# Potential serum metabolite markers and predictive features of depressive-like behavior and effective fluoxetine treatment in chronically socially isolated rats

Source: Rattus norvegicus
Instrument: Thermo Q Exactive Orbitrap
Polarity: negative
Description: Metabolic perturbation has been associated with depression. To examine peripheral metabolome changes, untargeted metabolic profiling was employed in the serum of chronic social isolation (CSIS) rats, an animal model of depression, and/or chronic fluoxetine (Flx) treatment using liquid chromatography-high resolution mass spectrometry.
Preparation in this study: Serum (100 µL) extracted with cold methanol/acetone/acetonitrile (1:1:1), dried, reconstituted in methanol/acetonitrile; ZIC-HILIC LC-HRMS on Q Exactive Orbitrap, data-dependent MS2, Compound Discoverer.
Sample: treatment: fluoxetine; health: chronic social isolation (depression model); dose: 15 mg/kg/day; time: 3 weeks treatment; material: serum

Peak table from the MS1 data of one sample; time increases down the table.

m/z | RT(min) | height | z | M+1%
288.975 | 7.70 | 1.3e5 | - | -
249.008 | 7.70 | 1.0e5 | - | -
347.017 | 7.70 | 8.8e4 | - | -
345.019 | 7.70 | 8.4e4 | - | -
184.946 | 7.70 | 8.0e4 | - | -
372.066 | 7.70 | 7.6e4 | - | -
265.852 | 7.70 | 7.6e4 | - | -
184.992 | 7.70 | 7.0e4 | - | -
251.004 | 7.70 | 5.6e4 | - | -
360.049 | 7.70 | 4.5e4 | - | -
253.002 | 7.70 | 4.4e4 | - | -
215.003 | 7.70 | 4.1e4 | - | -
398.034 | 7.70 | 3.6e4 | - | -
358.051 | 7.70 | 3.6e4 | - | -
100.005 | 7.70 | 3.1e4 | - | -
110.001 | 7.70 | 2.9e4 | - | -
379.601 | 7.75 | 5.6e5 | - | -
261.007 | 7.75 | 4.7e5 | - | -
278.818 | 7.75 | 4.4e5 | - | -
126.924 | 7.75 | 3.9e5 | - | -
124.926 | 7.75 | 3.7e5 | - | -
220.767 | 7.75 | 3.3e5 | - | -
390.023 | 7.75 | 2.4e5 | 1 | 14
248.741 | 7.75 | 1.9e5 | - | -
290.695 | 7.75 | 1.8e5 | - | -
304.680 | 7.75 | 1.4e5 | - | -
515.160 | 7.75 | 1.3e5 | - | -
513.162 | 7.75 | 1.3e5 | - | -
226.761 | 7.75 | 1.3e5 | - | -
302.682 | 7.75 | 1.2e5 | - | -
277.758 | 7.75 | 1.2e5 | - | -
306.678 | 7.75 | 1.1e5 | - | -
178.845 | 7.75 | 1.1e5 | - | -
180.843 | 7.75 | 1.1e5 | - | -
186.944 | 7.75 | 9.4e4 | - | -
374.064 | 7.75 | 9.1e4 | - | -
303.681 | 7.75 | 7.2e4 | - | -
354.119 | 7.75 | 6.1e4 | - | -
279.756 | 7.75 | 5.8e4 | - | -
409.236 | 7.75 | 5.6e4 | - | -
228.972 | 7.75 | 4.8e4 | - | -
93.010 | 7.75 | 4.3e4 | - | -
499.061 | 7.75 | 4.3e4 | - | -
148.905 | 7.75 | 3.9e4 | - | -
308.676 | 7.75 | 3.7e4 | - | -
501.059 | 7.75 | 3.4e4 | - | -
435.252 | 7.75 | 3.2e4 | - | -
578.246 | 7.75 | 2.9e4 | - | -
74.173 | 7.75 | 2.5e4 | - | -
260.980 | 7.80 | 5.2e5 | 1 | 7
258.982 | 7.80 | 4.5e5 | - | -
447.060 | 7.80 | 2.5e5 | - | -
449.009 | 7.80 | 2.0e5 | - | -
369.083 | 7.80 | 1.4e5 | - | -
274.996 | 7.80 | 1.0e5 | - | -
231.062 | 7.80 | 8.3e4 | - | -
89.034 | 7.80 | 7.4e4 | - | -
275.760 | 7.80 | 6.0e4 | - | -
434.022 | 7.80 | 5.1e4 | - | -
236.057 | 7.80 | 4.2e4 | - | -
301.770 | 7.80 | 4.2e4 | - | -
337.039 | 7.80 | 4.1e4 | - | -
530.281 | 7.80 | 2.7e4 | - | -
365.135 | 7.86 | 2.8e5 | 1 | 16
207.995 | 7.86 | 1.6e5 | 2 | 23
308.077 | 7.86 | 1.3e5 | - | -
187.043 | 7.86 | 1.1e5 | - | -
341.088 | 7.86 | 9.8e4 | - | -
201.822 | 7.86 | 9.0e4 | - | -
173.010 | 7.86 | 8.3e4 | - | -
416.996 | 7.86 | 7.0e4 | - | -
89.016 | 7.86 | 6.9e4 | - | -
199.824 | 7.86 | 5.5e4 | - | -
203.820 | 7.86 | 2.8e4 | - | -
362.103 | 7.86 | 2.3e4 | - | -
209.856 | 7.86 | 1.6e4 | - | -
133.015 | 7.92 | 5.1e5 | - | -
170.998 | 7.92 | 2.6e5 | - | -
178.816 | 7.92 | 2.3e5 | - | -
187.039 | 7.92 | 2.0e5 | - | -
144.104 | 7.92 | 1.7e5 | - | -
176.818 | 7.92 | 1.6e5 | - | -
230.997 | 7.92 | 1.3e5 | - | -
178.881 | 7.92 | 1.3e5 | - | -
73.030 | 7.92 | 1.2e5 | - | -
180.814 | 7.92 | 1.0e5 | - | -
241.093 | 7.92 | 7.4e4 | - | -
121.031 | 7.92 | 4.9e4 | - | -
160.898 | 7.92 | 4.8e4 | - | -
221.013 | 7.92 | 4.7e4 | - | -
79.956 | 7.92 | 4.5e4 | - | -
243.968 | 7.92 | 4.4e4 | - | -
104.045 | 7.92 | 3.5e4 | - | -
366.123 | 7.92 | 2.5e4 | - | -
203.038 | 7.92 | 2.5e4 | - | -
177.030 | 7.92 | 2.0e4 | - | -
194.083 | 7.92 | 1.8e4 | - | -
165.031 | 7.92 | 1.3e4 | - | -
92.035 | 7.97 | 4.3e5 | - | -
526.294 | 7.97 | 3.1e5 | 1 | 23
528.309 | 7.97 | 2.3e5 | - | -
262.129 | 7.97 | 2.2e5 | - | -
118.905 | 7.97 | 1.9e5 | - | -
188.094 | 7.97 | 1.5e5 | - | -
506.325 | 7.97 | 1.5e5 | - | -
305.055 | 7.97 | 1.3e5 | - | -
155.875 | 7.97 | 1.3e5 | - | -
124.997 | 7.97 | 1.2e5 | - | -
333.050 | 7.97 | 1.2e5 | - | -
193.036 | 7.97 | 9.7e4 | - | -
508.341 | 7.97 | 7.0e4 | - | -
94.982 | 7.97 | 6.5e4 | - | -
157.873 | 7.97 | 5.4e4 | - | -
301.023 | 7.97 | 5.3e4 | - | -
138.032 | 7.97 | 4.9e4 | - | -
265.919 | 7.97 | 4.7e4 | - | -
436.095 | 7.97 | 4.4e4 | - | -
187.943 | 7.97 | 4.2e4 | - | -
553.102 | 7.97 | 3.3e4 | - | -
138.021 | 7.97 | 3.0e4 | - | -
466.294 | 8.03 | 5.1e5 | 1 | 26
101.025 | 8.03 | 3.4e5 | - | -
132.869 | 8.03 | 3.1e5 | - | -
106.982 | 8.03 | 2.2e5 | - | -
504.310 | 8.03 | 1.9e5 | - | -
255.080 | 8.03 | 1.8e5 | - | -
239.078 | 8.03 | 1.7e5 | - | -
125.992 | 8.03 | 1.6e5 | - | -
494.325 | 8.03 | 1.5e5 | - | -
274.003 | 8.03 | 1.3e5 | - | -
89.003 | 8.03 | 1.2e5 | - | -
645.305 | 8.03 | 1.0e5 | - | -
120.902 | 8.03 | 7.4e4 | - | -
89.016 | 8.03 | 7.0e4 | - | -
122.977 | 8.03 | 5.6e4 | - | -
250.039 | 8.03 | 5.6e4 | - | -
157.015 | 8.03 | 5.2e4 | - | -
396.114 | 8.03 | 5.2e4 | - | -
211.037 | 8.03 | 4.6e4 | - | -
462.071 | 8.03 | 4.0e4 | - | -
159.067 | 8.03 | 3.8e4 | - | -
204.125 | 8.03 | 3.3e4 | - | -
118.017 | 8.03 | 2.5e4 | - | -
143.072 | 8.03 | 2.4e4 | - | -
265.148 | 8.03 | 2.4e4 | - | -
165.057 | 8.03 | 2.3e4 | - | -
194.998 | 8.03 | 2.1e4 | - | -
166.052 | 8.03 | 2.0e4 | - | -
202.073 | 8.03 | 1.7e4 | - | -
163.909 | 8.03 | 1.4e4 | - | -
115.922 | 8.03 | 1.4e4 | - | -
94.005 | 8.03 | 1.4e4 | - | -
311.168 | 8.03 | 1.3e4 | - | -
229.937 | 8.03 | 1.1e4 | - | -
266.088 | 8.08 | 5.6e5 | - | -
283.078 | 8.08 | 5.2e5 | - | -
256.059 | 8.08 | 4.7e5 | - | -
119.036 | 8.08 | 3.3e5 | - | -
231.932 | 8.08 | 2.8e5 | - | -
597.305 | 8.08 | 2.7e5 | - | -
134.866 | 8.08 | 2.0e5 | - | -
450.262 | 8.08 | 1.8e5 | - | -
220.083 | 8.08 | 1.5e5 | - | -
310.114 | 8.08 | 1.5e5 | - | -
258.057 | 8.08 | 1.4e5 | - | -
136.864 | 8.08 | 9.5e4 | - | -
89.047 | 8.08 | 7.3e4 | - | -
474.262 | 8.08 | 6.9e4 | - | -
255.233 | 8.08 | 6.2e4 | - | -
167.003 | 8.08 | 4.5e4 | - | -
142.052 | 8.08 | 2.4e4 | - | -
110.026 | 8.08 | 2.3e4 | - | -
144.924 | 8.08 | 1.8e4 | - | -
156.068 | 8.08 | 1.7e4 | - | -
109.042 | 8.08 | 1.3e4 | - | -
171.115 | 8.13 | 3.8e5 | - | -
215.033 | 8.13 | 3.5e5 | - | -
265.093 | 8.13 | 3.2e5 | 1 | 8
595.288 | 8.13 | 3.0e5 | 1 | 35
242.052 | 8.13 | 1.6e5 | - | -
217.030 | 8.13 | 1.3e5 | - | -
160.041 | 8.13 | 1.1e5 | - | -
313.093 | 8.13 | 8.2e4 | - | -
304.013 | 8.13 | 7.1e4 | - | -
232.932 | 8.13 | 3.0e4 | - | -
277.074 | 8.13 | 2.9e4 | - | -
229.953 | 8.13 | 2.7e4 | - | -
159.870 | 8.13 | 1.9e4 | - | -
188.950 | 8.19 | 3.8e4 | - | -
850.561 | 8.25 | 5.2e5 | - | -
190.929 | 8.25 | 2.3e5 | - | -
195.052 | 8.25 | 1.1e5 | - | -
192.929 | 8.25 | 2.7e4 | - | -
102.950 | 8.25 | 2.5e4 | - | -
89.050 | 8.25 | 2.3e4 | - | -
812.581 | 8.31 | 8.6e4 | - | -
171.948 | 8.31 | 4.5e4 | - | -
89.004 | 8.31 | 3.5e4 | - | -
816.576 | 8.36 | 1.6e5 | 1 | 53
800.545 | 8.36 | 1.5e5 | - | -
310.097 | 8.36 | 1.1e5 | - | -
833.608 | 8.36 | 7.4e4 | - | -
89.288 | 8.36 | 6.6e4 | - | -
570.284 | 8.36 | 2.6e4 | - | -
310.002 | 8.42 | 1.8e5 | - | -
776.545 | 8.42 | 1.8e5 | - | -
788.546 | 8.42 | 1.7e5 | - | -
244.109 | 8.42 | 1.5e5 | - | -
89.047 | 8.42 | 1.2e5 | - | -
774.530 | 8.42 | 1.0e5 | - | -
846.587 | 8.42 | 6.1e4 | 1 | 60
792.532 | 8.42 | 6.0e4 | - | -
324.073 | 8.42 | 2.8e4 | - | -
98.908 | 8.42 | 1.5e4 | - | -
60.475 | 8.42 | 1.2e4 | - | -
520.268 | 8.47 | 5.3e5 | 1 | 28
238.130 | 8.47 | 5.0e5 | - | -
113.026 | 8.47 | 4.1e5 | - | -
184.075 | 8.47 | 2.9e5 | - | -
238.039 | 8.47 | 2.9e5 | - | -
233.078 | 8.47 | 2.8e5 | - | -
255.072 | 8.47 | 2.8e5 | - | -
522.284 | 8.47 | 2.5e5 | 1 | 22
147.046 | 8.47 | 2.3e5 | - | -
524.299 | 8.47 | 1.1e5 | - | -
186.072 | 8.47 | 9.8e4 | - | -
791.600 | 8.47 | 6.4e4 | - | -
191.057 | 8.47 | 4.5e4 | - | -
842.555 | 8.47 | 2.8e4 | - | -
294.179 | 8.47 | 2.2e4 | - | -
313.056 | 8.53 | 5.8e5 | - | -
248.114 | 8.53 | 4.7e5 | - | -
188.094 | 8.53 | 3.8e5 | - | -
144.104 | 8.53 | 3.5e5 | - | -
299.098 | 8.53 | 2.3e5 | - | -
818.555 | 8.53 | 1.9e5 | 1 | 50
178.881 | 8.53 | 1.4e5 | - | -
146.940 | 8.53 | 1.1e5 | - | -
193.036 | 8.53 | 5.3e4 | - | -
120.040 | 8.53 | 4.4e4 | - | -
792.576 | 8.53 | 4.1e4 | - | -
232.119 | 8.53 | 3.1e4 | - | -
834.620 | 8.53 | 2.7e4 | - | -
161.047 | 8.58 | 5.9e5 | - | -
285.083 | 8.58 | 4.2e5 | 1 | 9
143.036 | 8.58 | 4.0e5 | - | -
239.077 | 8.58 | 3.4e5 | - | -
245.043 | 8.58 | 3.4e5 | - | -
275.054 | 8.58 | 2.9e5 | - | -
132.869 | 8.58 | 2.6e5 | - | -
131.036 | 8.58 | 2.1e5 | - | -
144.031 | 8.58 | 1.8e5 | - | -
116.908 | 8.58 | 1.8e5 | - | -
182.998 | 8.58 | 1.6e5 | - | -
157.099 | 8.58 | 1.5e5 | - | -
267.072 | 8.58 | 1.3e5 | - | -
272.062 | 8.58 | 1.3e5 | - | -
247.040 | 8.58 | 9.9e4 | - | -
155.875 | 8.58 | 9.5e4 | - | -
329.109 | 8.58 | 8.8e4 | - | -
340.960 | 8.58 | 8.7e4 | - | -
345.104 | 8.58 | 7.8e4 | - | -
308.996 | 8.58 | 6.7e4 | - | -
262.129 | 8.58 | 5.3e4 | - | -
162.895 | 8.58 | 5.3e4 | - | -
157.873 | 8.58 | 4.9e4 | - | -
130.931 | 8.58 | 4.8e4 | - | -
180.880 | 8.58 | 4.5e4 | - | -
293.049 | 8.58 | 4.1e4 | - | -
125.026 | 8.58 | 3.6e4 | - | -
93.010 | 8.58 | 3.6e4 | - | -
131.047 | 8.58 | 3.4e4 | - | -
232.046 | 8.58 | 3.1e4 | - | -
127.016 | 8.58 | 2.9e4 | - | -
78.986 | 8.58 | 2.1e4 | - | -
195.011 | 8.63 | 4.8e5 | - | -
75.009 | 8.63 | 3.7e5 | - | -
310.151 | 8.63 | 3.2e5 | - | -
329.092 | 8.63 | 2.8e5 | - | -
220.083 | 8.63 | 2.2e5 | - | -
215.068 | 8.63 | 1.6e5 | - | -
116.930 | 8.63 | 1.6e5 | - | -
137.106 | 8.63 | 1.5e5 | - | -
144.047 | 8.63 | 1.1e5 | - | -
161.010 | 8.63 | 1.1e5 | - | -
274.003 | 8.63 | 1.1e5 | - | -
317.021 | 8.63 | 1.0e5 | - | -
172.026 | 8.63 | 6.8e4 | - | -
116.037 | 8.63 | 6.0e4 | - | -
297.083 | 8.63 | 5.6e4 | - | -
131.011 | 8.63 | 4.6e4 | - | -
78.919 | 8.63 | 4.6e4 | - | -
198.992 | 8.63 | 4.5e4 | - | -
261.073 | 8.63 | 3.4e4 | - | -
114.021 | 8.63 | 3.3e4 | - | -
285.031 | 8.63 | 3.0e4 | - | -
433.236 | 8.63 | 2.7e4 | - | -
92.976 | 8.63 | 2.7e4 | - | -
200.039 | 8.63 | 2.2e4 | - | -
325.078 | 8.63 | 1.8e4 | - | -
89.029 | 8.69 | 1.2e5 | - | -
401.078 | 8.69 | 8.9e4 | - | -
240.979 | 8.69 | 8.4e4 | - | -
278.107 | 8.69 | 6.7e4 | - | -
287.100 | 8.69 | 4.7e4 | - | -
447.060 | 8.69 | 4.0e4 | - | -
221.067 | 8.69 | 3.1e4 | - | -
117.021 | 8.74 | 3.2e5 | - | -
147.031 | 8.74 | 2.2e5 | - | -
86.000 | 8.74 | 1.9e5 | - | -
150.050 | 8.74 | 6.7e4 | - | -
135.972 | 8.74 | 3.0e4 | - | -
126.032 | 8.74 | 1.9e4 | - | -
235.926 | 8.74 | 1.8e4 | - | -
112.987 | 8.79 | 5.3e5 | - | -
315.093 | 8.79 | 3.8e5 | 1 | 12
430.173 | 8.79 | 1.4e5 | - | -
306.999 | 8.79 | 1.1e5 | - | -
293.176 | 8.79 | 1.0e5 | - | -
171.948 | 8.79 | 4.5e4 | - | -
309.119 | 8.79 | 3.3e4 | - | -
857.676 | 8.85 | 5.5e5 | 1 | 47
276.017 | 8.85 | 3.6e5 | - | -
855.660 | 8.85 | 3.3e5 | 1 | 48
223.040 | 8.85 | 1.5e5 | - | -
831.660 | 8.85 | 1.1e5 | 1 | 51
845.674 | 8.85 | 5.5e4 | - | -
775.598 | 8.91 | 3.0e5 | - | -
773.582 | 8.91 | 1.8e5 | - | -
803.630 | 8.91 | 5.3e4 | - | -
283.078 | 8.91 | 2.8e4 | - | -
113.001 | 8.91 | 2.0e4 | - | -
687.541 | 8.96 | 2.1e5 | - | -
381.188 | 8.96 | 2.0e5 | - | -
198.024 | 8.96 | 6.5e4 | - | -
91.032 | 8.96 | 4.7e4 | - | -
138.021 | 8.96 | 3.8e4 | - | -
164.040 | 8.96 | 3.3e4 | - | -
126.021 | 8.96 | 2.5e4 | - | -
89.042 | 8.96 | 2.4e4 | - | -
342.957 | 9.01 | 7.7e4 | - | -
144.068 | 9.01 | 4.0e4 | - | -
846.680 | 9.01 | 3.2e4 | - | -
134.001 | 9.01 | 2.7e4 | - | -
89.037 | 9.01 | 1.9e4 | - | -
650.441 | 9.07 | 2.1e5 | - | -
283.264 | 9.07 | 1.1e5 | - | -
93.010 | 9.07 | 3.6e4 | - | -
187.098 | 9.07 | 3.2e4 | - | -
591.351 | 9.13 | 4.4e5 | - | -
632.358 | 9.13 | 3.9e5 | - | -
612.388 | 9.13 | 3.8e5 | - | -
266.088 | 9.13 | 3.6e5 | - | -
610.373 | 9.13 | 2.2e5 | - | -
60.150 | 9.13 | 1.8e5 | - | -
310.115 | 9.13 | 1.2e5 | - | -
506.325 | 9.18 | 5.6e5 | 1 | 26
227.078 | 9.18 | 5.3e5 | - | -
256.060 | 9.18 | 5.1e5 | - | -
608.357 | 9.18 | 3.5e5 | 1 | 30
552.331 | 9.18 | 2.0e5 | - | -
744.393 | 9.18 | 1.7e5 | - | -
258.057 | 9.18 | 1.6e5 | - | -
494.326 | 9.18 | 1.2e5 | - | -
720.394 | 9.24 | 4.6e5 | 1 | 34
328.107 | 9.24 | 4.4e5 | - | -
154.059 | 9.24 | 3.6e5 | - | -
255.233 | 9.24 | 3.1e5 | - | -
135.086 | 9.24 | 2.5e5 | - | -
562.316 | 9.24 | 1.9e5 | 1 | 27
61.591 | 9.24 | 1.6e5 | - | -
60.262 | 9.24 | 1.0e5 | - | -
544.317 | 9.29 | 3.3e5 | 1 | 24
478.293 | 9.29 | 1.9e5 | - | -
734.366 | 9.29 | 1.4e5 | - | -
540.364 | 9.29 | 1.3e5 | - | -
158.047 | 9.29 | 7.7e4 | - | -
163.062 | 9.29 | 5.1e4 | - | -
578.302 | 9.35 | 5.6e5 | 1 | 25
518.282 | 9.35 | 5.3e5 | - | -
231.932 | 9.35 | 3.1e5 | - | -
466.294 | 9.35 | 2.7e5 | - | -
242.052 | 9.35 | 2.0e5 | - | -
604.325 | 9.35 | 1.6e5 | - | -
144.031 | 9.35 | 1.5e5 | - | -
235.040 | 9.35 | 1.4e5 | - | -
187.110 | 9.35 | 1.2e5 | - | -
155.875 | 9.35 | 8.7e4 | - | -
150.999 | 9.35 | 4.9e4 | - | -
378.241 | 9.40 | 2.0e5 | - | -
213.890 | 9.40 | 1.8e5 | - | -
275.054 | 9.40 | 1.5e5 | - | -
380.257 | 9.40 | 6.2e4 | - | -
83.025 | 9.40 | 5.5e4 | - | -
70.946 | 9.46 | 5.7e5 | - | -
193.980 | 9.46 | 5.7e5 | - | -
86.000 | 9.46 | 2.1e5 | - | -
173.010 | 9.46 | 1.5e5 | - | -
66.010 | 9.46 | 8.9e4 | - | -
221.903 | 9.46 | 8.9e4 | - | -
